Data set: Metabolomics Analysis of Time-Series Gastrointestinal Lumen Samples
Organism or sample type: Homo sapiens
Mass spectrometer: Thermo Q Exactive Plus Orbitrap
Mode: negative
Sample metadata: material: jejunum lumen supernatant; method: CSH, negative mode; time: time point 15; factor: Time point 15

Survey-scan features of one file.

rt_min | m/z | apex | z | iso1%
12.48 | 211.227 | 2.1e5 | - | -
12.48 | 212.927 | 2.0e5 | - | -
12.48 | 131.070 | 1.9e5 | - | -
12.48 | 155.070 | 1.1e5 | - | -
12.48 | 169.086 | 1.0e5 | - | -
12.49 | 172.097 | 2.8e5 | - | -
12.49 | 215.009 | 1.7e5 | - | -
12.49 | 207.138 | 9.4e4 | - | -
12.51 | 224.022 | 1.6e5 | - | -
12.51 | 181.053 | 1.4e5 | - | -
12.51 | 292.191 | 1.2e5 | - | -
12.52 | 290.175 | 2.3e5 | - | -
12.52 | 119.945 | 1.3e5 | - | -
12.52 | 215.081 | 1.2e5 | - | -
12.52 | 256.933 | 1.2e5 | - | -
12.52 | 187.133 | 1.1e5 | - | -
12.52 | 123.011 | 2.3e5 | - | -
12.52 | 232.170 | 1.5e5 | - | -
12.52 | 269.212 | 9.5e4 | - | -
12.53 | 212.134 | 8.6e5 | - | -
12.53 | 121.028 | 4.3e5 | - | -
12.53 | 461.365 | 1.1e5 | - | -
12.54 | 212.127 | 7.4e5 | - | -
12.54 | 322.021 | 2.9e5 | - | -
12.54 | 212.052 | 1.7e5 | - | -
12.54 | 213.014 | 1.5e5 | - | -
12.54 | 213.020 | 1.3e5 | - | -
12.54 | 187.096 | 1.2e5 | - | -
12.55 | 441.279 | 1.0e5 | - | -
12.56 | 143.070 | 1.7e5 | - | -
12.56 | 115.075 | 1.6e5 | - | -
12.56 | 240.160 | 1.4e5 | - | -
12.56 | 212.100 | 1.3e5 | - | -
12.56 | 273.181 | 1.1e5 | - | -
12.57 | 241.019 | 1.8e5 | - | -
12.57 | 265.946 | 1.2e5 | - | -
12.57 | 123.007 | 1.1e5 | - | -
12.57 | 405.303 | 1.0e5 | - | -
12.57 | 320.970 | 1.0e5 | - | -
12.58 | 213.925 | 4.3e5 | - | -
12.58 | 135.034 | 2.2e5 | - | -
12.58 | 435.331 | 1.8e5 | - | -
12.58 | 212.048 | 1.6e5 | - | -
12.58 | 300.126 | 1.1e5 | - | -
12.58 | 417.304 | 9.6e4 | - | -
12.59 | 212.096 | 2.3e5 | - | -
12.59 | 338.936 | 1.6e5 | - | -
12.59 | 425.337 | 1.0e5 | - | -
12.60 | 239.095 | 9.4e5 | - | -
12.60 | 409.290 | 5.4e5 | - | -
12.60 | 373.313 | 1.1e5 | - | -
12.61 | 435.340 | 2.2e5 | - | -
12.61 | 375.178 | 1.9e5 | - | -
12.61 | 357.283 | 1.5e5 | - | -
12.62 | 280.978 | 4.3e5 | - | -
12.62 | 126.091 | 3.8e5 | - | -
12.62 | 297.242 | 1.2e5 | - | -
12.62 | 472.956 | 1.1e5 | - | -
12.63 | 116.971 | 5.9e5 | - | -
12.63 | 118.968 | 2.5e5 | - | -
12.64 | 198.974 | 1.7e5 | - | -
12.64 | 199.044 | 1.6e5 | - | -
12.65 | 282.975 | 1.7e5 | - | -
12.65 | 286.035 | 1.5e5 | - | -
12.65 | 115.919 | 5.2e5 | - | -
12.65 | 159.101 | 4.2e5 | - | -
12.65 | 198.047 | 1.4e5 | - | -
12.65 | 329.039 | 1.3e5 | - | -
12.65 | 150.000 | 1.2e5 | - | -
12.65 | 252.946 | 1.1e5 | - | -
12.66 | 304.210 | 1.4e5 | - | -
12.66 | 326.918 | 1.1e5 | - | -
12.66 | 388.957 | 1.1e5 | - | -
12.66 | 158.081 | 1.1e5 | - | -
12.67 | 294.986 | 3.1e5 | - | -
12.67 | 183.032 | 2.3e5 | - | -
12.67 | 458.941 | 1.4e5 | - | -
12.67 | 370.033 | 1.3e5 | - | -
12.67 | 168.029 | 1.2e5 | - | -
12.68 | 346.066 | 4.8e5 | - | -
12.68 | 236.976 | 3.7e5 | - | -
12.68 | 134.046 | 2.8e5 | - | -
12.68 | 220.019 | 2.6e5 | - | -
12.68 | 136.990 | 2.5e5 | - | -
12.68 | 379.267 | 2.5e5 | - | -
12.68 | 402.937 | 1.3e5 | - | -
12.68 | 204.940 | 9.9e4 | - | -
12.68 | 226.090 | 5.3e5 | - | -
12.68 | 173.117 | 4.1e5 | - | -
12.68 | 145.086 | 3.4e5 | - | -
12.68 | 297.997 | 2.2e5 | - | -
12.68 | 334.950 | 2.0e5 | - | -
12.68 | 266.962 | 1.9e5 | - | -
12.68 | 302.088 | 1.8e5 | - | -
12.68 | 350.962 | 1.6e5 | - | -
12.68 | 175.096 | 1.4e5 | - | -
12.68 | 300.125 | 1.4e5 | - | -
12.69 | 155.000 | 7.0e5 | - | -
12.69 | 154.946 | 4.8e5 | - | -
12.69 | 348.965 | 4.3e5 | - | -
12.69 | 171.026 | 3.3e5 | - | -
12.69 | 312.013 | 3.0e5 | - | -
12.69 | 412.966 | 2.6e5 | - | -
12.69 | 416.953 | 2.1e5 | - | -
12.69 | 369.996 | 2.1e5 | - | -
12.69 | 258.079 | 1.7e5 | - | -
12.69 | 240.977 | 1.7e5 | - | -
12.69 | 332.050 | 1.4e5 | - | -
12.69 | 498.955 | 1.3e5 | - | -
12.70 | 286.111 | 8.5e5 | - | -
12.70 | 262.975 | 5.6e5 | - | -
12.70 | 403.020 | 5.5e5 | - | -
12.70 | 194.987 | 4.3e5 | - | -
12.70 | 321.017 | 4.0e5 | - | -
12.70 | 448.996 | 3.9e5 | - | -
12.70 | 526.987 | 3.8e5 | - | -
12.70 | 272.095 | 3.8e5 | - | -
12.70 | 202.986 | 3.6e5 | - | -
12.70 | 430.968 | 3.6e5 | - | -
12.70 | 564.987 | 3.5e5 | - | -
12.70 | 389.005 | 3.1e5 | - | -
12.70 | 176.959 | 3.0e5 | - | -
12.70 | 142.995 | 2.6e5 | - | -
12.70 | 284.990 | 2.5e5 | - | -
12.70 | 170.006 | 2.5e5 | - | -
12.70 | 125.042 | 2.2e5 | - | -
12.70 | 594.974 | 2.1e5 | - | -
12.70 | 254.960 | 2.1e5 | - | -
12.70 | 364.978 | 2.1e5 | - | -
12.70 | 482.983 | 2.0e5 | - | -
12.71 | 316.103 | 7.7e5 | 1 | 11
12.71 | 675.023 | 7.6e5 | - | -
12.71 | 627.017 | 7.5e5 | - | -
12.71 | 545.014 | 7.0e5 | - | -
12.71 | 579.004 | 6.4e5 | - | -
12.71 | 362.981 | 5.9e5 | - | -
12.71 | 497.000 | 4.9e5 | - | -
12.71 | 317.976 | 4.6e5 | - | -
12.71 | 256.082 | 4.2e5 | - | -
12.71 | 444.984 | 4.2e5 | - | -
12.71 | 485.023 | 4.1e5 | - | -
12.71 | 446.027 | 4.0e5 | - | -
12.71 | 646.991 | 3.3e5 | - | -
12.71 | 154.995 | 3.2e5 | - | -
12.71 | 366.992 | 2.9e5 | - | -
12.71 | 294.077 | 1.0e5 | - | -
12.71 | 330.999 | 8.9e5 | - | -
12.71 | 214.080 | 8.7e5 | - | -
12.71 | 511.016 | 8.7e5 | - | -
12.71 | 413.002 | 8.7e5 | - | -
12.71 | 495.005 | 8.0e5 | - | -
12.71 | 593.019 | 7.6e5 | - | -
12.71 | 591.024 | 7.3e5 | - | -
12.71 | 316.978 | 6.9e5 | - | -
12.71 | 577.008 | 6.1e5 | - | -
12.71 | 398.982 | 5.0e5 | - | -
12.71 | 724.984 | 4.4e5 | - | -
12.71 | 656.996 | 4.3e5 | - | -
12.71 | 480.985 | 4.1e5 | - | -
12.71 | 574.992 | 3.4e5 | - | -
12.71 | 738.999 | 2.8e5 | - | -
12.72 | 115.919 | 7.8e5 | - | -
12.72 | 263.012 | 7.4e5 | - | -
12.72 | 298.129 | 7.3e5 | 1 | 15
12.72 | 181.008 | 5.9e5 | - | -
12.72 | 269.088 | 4.4e5 | - | -
12.72 | 410.986 | 3.5e5 | - | -
12.72 | 240.105 | 2.7e5 | - | -
12.72 | 560.977 | 2.5e5 | - | -
12.72 | 492.989 | 1.9e5 | - | -
12.72 | 478.973 | 1.4e5 | - | -
12.73 | 156.980 | 8.0e5 | - | -
12.73 | 344.134 | 5.0e5 | - | -
12.73 | 135.034 | 2.1e5 | - | -
12.74 | 213.021 | 1.4e5 | - | -
12.74 | 114.935 | 3.3e5 | - | -
12.74 | 186.038 | 1.9e5 | - | -
12.75 | 141.010 | 2.8e5 | - | -
12.75 | 116.933 | 2.4e5 | - | -
12.76 | 143.990 | 2.0e5 | - | -
12.76 | 411.023 | 9.9e4 | - | -
12.77 | 212.127 | 7.9e5 | - | -
12.77 | 144.026 | 1.1e5 | - | -
12.78 | 212.096 | 2.1e5 | - | -
12.78 | 146.964 | 8.4e5 | - | -
12.78 | 198.896 | 2.2e5 | - | -
12.78 | 264.016 | 1.6e5 | - | -
12.78 | 243.952 | 1.4e5 | - | -
12.79 | 220.991 | 1.2e5 | - | -
12.79 | 137.026 | 9.7e4 | - | -
12.80 | 328.983 | 2.1e5 | - | -
12.81 | 157.969 | 2.2e5 | - | -
12.81 | 196.901 | 1.4e5 | - | -
12.83 | 116.927 | 5.3e5 | - | -
12.83 | 256.236 | 1.4e5 | - | -
12.83 | 213.133 | 1.3e5 | - | -
12.85 | 135.034 | 1.9e5 | - | -
12.88 | 140.985 | 1.3e5 | - | -
12.89 | 212.134 | 7.5e5 | 1 | 15
12.90 | 212.013 | 3.5e5 | - | -
12.90 | 114.935 | 2.0e5 | - | -
12.91 | 226.090 | 9.6e4 | - | -
12.92 | 212.052 | 1.9e5 | - | -
12.92 | 211.226 | 1.8e5 | - | -
12.93 | 360.941 | 9.7e4 | - | -
12.97 | 212.048 | 1.4e5 | - | -
